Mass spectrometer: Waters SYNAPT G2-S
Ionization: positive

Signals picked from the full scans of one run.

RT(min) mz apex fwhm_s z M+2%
0.17 130.961 5.1e2 21 - -
0.69 104.003 5.0e2 7 - -
0.83 191.938 6.0e2 22 - -
0.89 139.982 5.9e2 24 - -
1.05 230.888 9.8e2 5 - -
1.15 301.077 9.8e2 5 - -
1.15 90.970 2.9e3 3 - -
1.15 226.950 2.6e3 3 - -
1.15 158.959 1.6e3 3 - -
1.15 362.932 1.5e3 2 - -
1.15 430.924 1.0e3 3 - -
1.15 220.932 5.6e2 4 - -
1.15 413.273 4.7e2 2 1 -
1.17 288.923 1.6e3 3 - -
1.17 304.898 6.1e2 2 - -
1.25 191.937 5.3e2 15 - -
1.44 191.139 6.9e2 10 - -
1.54 195.908 4.7e2 7 - -
1.55 280.098 7.1e2 47 - -
2.03 113.957 3.0e3 170 - -
2.30 84.953 6.4e2 3 - -
2.47 170.973 5.1e2 5 - -
2.53 84.953 8.8e2 9 - -
2.65 191.139 5.3e2 6 - -
2.71 84.953 8.2e2 14 - -
2.94 170.974 5.3e2 3 - -
2.95 134.936 4.9e2 3 - -
2.99 98.955 5.0e2 7 - -
3.25 191.937 5.6e2 13 - -
3.25 170.974 5.0e2 11 - -
3.36 191.140 6.6e2 9 - -
3.85 191.140 5.4e2 5 - -
3.87 191.938 4.7e2 2 - -
4.04 191.140 5.5e2 7 - -
4.31 194.114 5.5e2 5 1 -
4.39 173.074 6.5e2 19 - -
4.54 139.982 4.6e2 9 - -
4.55 173.074 5.6e2 11 - -
4.72 280.097 7.4e2 34 - -
4.74 157.079 4.8e2 1 - -
4.99 217.102 3.2e3 18 1 -
5.02 84.953 1.1e3 37 - -
5.03 139.982 4.7e2 4 - -
5.07 191.139 6.6e2 9 1 -
5.20 219.052 1.0e3 17 - -
5.27 157.079 1.2e3 30 1 -
5.44 139.983 4.9e2 4 - -
5.48 261.131 1.5e3 9 - -
5.49 191.140 5.1e2 5 - -
5.55 195.909 4.8e2 3 - -
5.62 280.100 4.9e2 4 1 -
5.76 280.094 5.3e2 7 - -
5.85 305.158 9.5e2 4 - -
5.86 305.160 9.1e2 5 1 -
5.87 280.097 9.1e2 14 - -
6.11 191.139 5.7e2 6 - -
6.19 349.187 9.8e2 4 1 -
6.19 327.205 7.4e2 5 - -
6.28 104.002 4.7e2 6 - -
6.30 231.118 5.7e2 10 - -
6.39 217.102 6.4e2 19 - -
6.41 213.107 2.0e3 13 - -
6.47 371.233 8.0e2 4 1 -
6.49 393.217 9.3e2 4 1 -
6.49 98.955 6.0e2 20 - -
6.65 215.123 1.2e4 13 1 3
6.65 191.139 5.2e2 12 - -
6.67 277.097 9.1e2 8 1 -
6.67 231.097 5.7e2 7 - -
6.72 195.909 4.9e2 10 - -
6.73 432.289 4.6e2 6 - -
6.75 437.244 7.0e2 6 - -
6.75 415.260 5.8e2 5 - -
6.95 497.250 5.5e2 2 - -
6.95 504.355 4.7e2 2 - -
6.95 476.319 1.2e3 4 1 -
6.95 481.275 8.1e2 5 - -
6.95 459.292 7.3e2 6 - -
6.97 157.079 4.9e2 5 - -
7.11 520.347 1.2e3 4 1 -
7.11 503.323 6.1e2 4 - -
7.12 525.302 1.0e3 4 - -
7.17 217.104 5.8e2 9 - -
7.24 564.378 1.0e3 6 1 -
7.25 569.335 5.6e2 3 - -
7.27 126.965 5.2e2 14 - -
7.33 192.156 4.7e2 21 - -
7.35 608.407 7.3e2 4 1 -
7.48 192.155 5.9e2 13 - -
7.51 260.185 4.0e3 4 1 -
7.59 182.186 5.4e3 6 1 -
7.63 271.152 4.1e3 8 1 -
7.63 287.148 5.2e2 16 - -
7.65 273.168 2.8e4 10 1 2
7.65 289.142 1.1e3 11 - -
7.66 335.142 1.0e3 10 - -
7.72 239.088 1.6e4 11 1 1
7.72 217.105 5.8e3 11 1 -
7.72 173.076 5.5e3 11 1 -
7.72 155.065 2.4e3 11 - -
